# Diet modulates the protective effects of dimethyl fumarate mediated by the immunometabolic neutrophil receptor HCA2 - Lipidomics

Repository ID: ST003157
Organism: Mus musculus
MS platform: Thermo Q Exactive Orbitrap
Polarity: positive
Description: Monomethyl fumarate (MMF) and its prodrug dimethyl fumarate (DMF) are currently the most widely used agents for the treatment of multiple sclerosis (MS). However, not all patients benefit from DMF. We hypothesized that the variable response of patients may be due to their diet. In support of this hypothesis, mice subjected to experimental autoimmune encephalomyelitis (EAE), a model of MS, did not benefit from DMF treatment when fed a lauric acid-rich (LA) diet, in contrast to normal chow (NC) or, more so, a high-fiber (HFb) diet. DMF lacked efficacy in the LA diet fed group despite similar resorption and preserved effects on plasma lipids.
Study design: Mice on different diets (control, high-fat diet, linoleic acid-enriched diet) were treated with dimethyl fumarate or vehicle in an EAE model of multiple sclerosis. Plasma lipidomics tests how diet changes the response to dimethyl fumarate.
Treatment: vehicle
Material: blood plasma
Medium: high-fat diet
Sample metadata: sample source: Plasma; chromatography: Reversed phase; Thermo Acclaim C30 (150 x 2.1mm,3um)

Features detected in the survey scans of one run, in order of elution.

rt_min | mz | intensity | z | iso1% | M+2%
10.09 | 858.559 | 1.9e6 | - | - | -
10.09 | 1511.164 | 1.7e6 | - | - | -
10.09 | 651.535 | 1.2e6 | - | - | -
10.15 | 718.575 | 1.1e7 | 1 | 43 | 11
10.15 | 1567.190 | 7.6e6 | - | - | -
10.15 | 1540.172 | 7.0e6 | 1 | 114 | 65
10.15 | 1552.168 | 5.1e6 | 1 | 105 | -
10.15 | 862.555 | 4.9e6 | - | - | -
10.15 | 1536.180 | 3.9e6 | 1 | 118 | 53
10.15 | 792.552 | 2.8e6 | 1 | 59 | -
10.15 | 1514.158 | 2.2e6 | 1 | 82 | 54
10.15 | 884.575 | 1.6e6 | 1 | 58 | -
10.15 | 1550.144 | 1.6e6 | - | - | -
10.15 | 1197.870 | 1.6e6 | - | - | -
10.15 | 1595.658 | 1.5e6 | - | - | -
10.15 | 1191.866 | 1.4e6 | 2 | 83 | -
10.15 | 1598.160 | 1.1e6 | - | - | -
10.15 | 1190.370 | 1.0e6 | 1 | 76 | -
10.15 | 1184.361 | 9.7e5 | - | - | -
10.15 | 1179.362 | 9.5e5 | - | - | -
10.15 | 769.653 | 8.6e5 | - | - | -
10.15 | 1195.372 | 8.2e5 | - | - | -
10.19 | 1578.185 | 1.0e7 | 1 | 91 | 54
10.19 | 1604.198 | 6.7e6 | 1 | 114 | 91
10.19 | 1562.191 | 5.2e6 | 1 | 101 | -
10.19 | 1556.169 | 5.2e6 | 1 | 92 | 66
10.19 | 820.582 | 4.8e6 | 1 | 55 | -
10.19 | 1534.122 | 2.6e6 | 1 | 105 | -
10.19 | 1211.375 | 2.1e6 | - | - | -
10.19 | 772.527 | 2.0e6 | 1 | 46 | -
10.19 | 1560.141 | 1.8e6 | - | - | -
10.19 | 583.508 | 1.8e6 | - | - | -
10.19 | 740.557 | 1.7e6 | - | - | -
10.19 | 1608.667 | 1.2e6 | - | - | -
10.19 | 1210.377 | 1.0e6 | - | - | -
10.19 | 1601.654 | 1.0e6 | - | - | -
10.19 | 1997.950 | 6.9e5 | - | - | -
10.26 | 900.569 | 4.4e6 | 1 | 42 | -
10.26 | 874.555 | 2.3e6 | - | - | -
10.26 | 1216.370 | 1.1e6 | - | - | -
10.26 | 822.541 | 9.8e5 | - | - | -
10.26 | 1216.876 | 7.9e5 | - | - | -
10.32 | 1644.193 | 7.5e6 | 1 | 119 | 72
10.32 | 1619.181 | 5.3e6 | 1 | 89 | 93
10.32 | 1628.194 | 5.1e6 | - | - | -
10.32 | 751.547 | 3.9e6 | - | - | -
10.32 | 1630.193 | 3.8e6 | - | - | -
10.32 | 1632.203 | 2.1e6 | 1 | 69 | -
10.32 | 845.587 | 1.3e6 | - | - | -
10.32 | 1620.664 | 8.6e5 | - | - | -
10.37 | 924.570 | 7.7e6 | - | - | -
10.37 | 862.628 | 5.5e6 | 1 | 55 | -
10.37 | 906.606 | 5.4e6 | - | - | -
10.37 | 1601.167 | 3.2e6 | 1 | 124 | -
10.37 | 1640.159 | 3.1e6 | - | - | -
10.37 | 1642.171 | 3.0e6 | 1 | 86 | -
10.37 | 835.686 | 2.9e6 | - | - | -
10.37 | 1223.867 | 2.4e6 | 1 | 65 | -
10.37 | 1624.158 | 1.9e6 | 1 | 112 | -
10.37 | 1614.157 | 1.4e6 | 1 | 97 | -
10.37 | 1629.664 | 1.2e6 | - | - | -
10.37 | 1225.375 | 9.2e5 | - | - | -
10.42 | 833.653 | 4.9e6 | - | - | -
10.42 | 824.540 | 3.6e6 | - | - | -
10.42 | 1492.115 | 2.9e6 | - | - | -
10.42 | 1591.651 | 1.4e6 | - | - | -
10.42 | 1551.152 | 1.4e6 | - | - | -
10.49 | 1616.161 | 7.6e6 | 1 | 90 | -
10.49 | 843.583 | 6.0e6 | 1 | 56 | -
10.49 | 850.552 | 5.2e6 | - | - | -
10.49 | 1554.177 | 3.5e6 | - | - | -
10.49 | 1528.163 | 3.5e6 | 1 | 113 | -
10.49 | 1566.140 | 3.4e6 | 1 | 117 | -
10.49 | 1579.649 | 2.7e6 | - | - | -
10.49 | 826.556 | 1.9e6 | - | - | -
10.49 | 1581.200 | 1.8e6 | - | - | -
10.49 | 1572.633 | 1.2e6 | - | - | -
10.54 | 1504.167 | 8.3e6 | 1 | 97 | -
10.54 | 700.526 | 6.2e6 | - | - | -
10.54 | 1586.135 | 5.1e6 | 1 | 110 | 45
10.54 | 2339.733 | 3.7e6 | - | - | -
10.54 | 1959.944 | 3.6e6 | - | - | -
10.54 | 2326.723 | 3.2e6 | - | - | -
10.54 | 1610.132 | 2.8e6 | 1 | 100 | -
10.54 | 1955.927 | 2.7e6 | 2 | 149 | -
10.54 | 798.544 | 2.6e6 | - | - | -
10.54 | 2350.723 | 1.2e6 | - | - | -
10.59 | 1151.867 | 8.3e6 | 2 | 73 | -
10.59 | 1531.163 | 7.0e6 | 2 | 157 | -
10.59 | 1533.161 | 6.5e6 | 1 | 31 | -
10.59 | 1912.947 | 6.0e6 | - | - | -
10.59 | 658.540 | 6.0e6 | - | - | -
10.59 | 1910.935 | 5.7e6 | 2 | 151 | -
10.59 | 2314.731 | 3.1e6 | 2 | 248 | -
10.59 | 771.573 | 2.6e6 | 2 | 103 | -
10.59 | 1576.636 | 2.2e6 | 2 | 155 | -
10.59 | 1584.188 | 1.9e6 | - | - | -
10.59 | 2370.714 | 1.9e6 | - | - | -
10.59 | 2324.717 | 1.6e6 | - | - | -
10.66 | 1934.936 | 4.0e6 | 2 | 155 | -
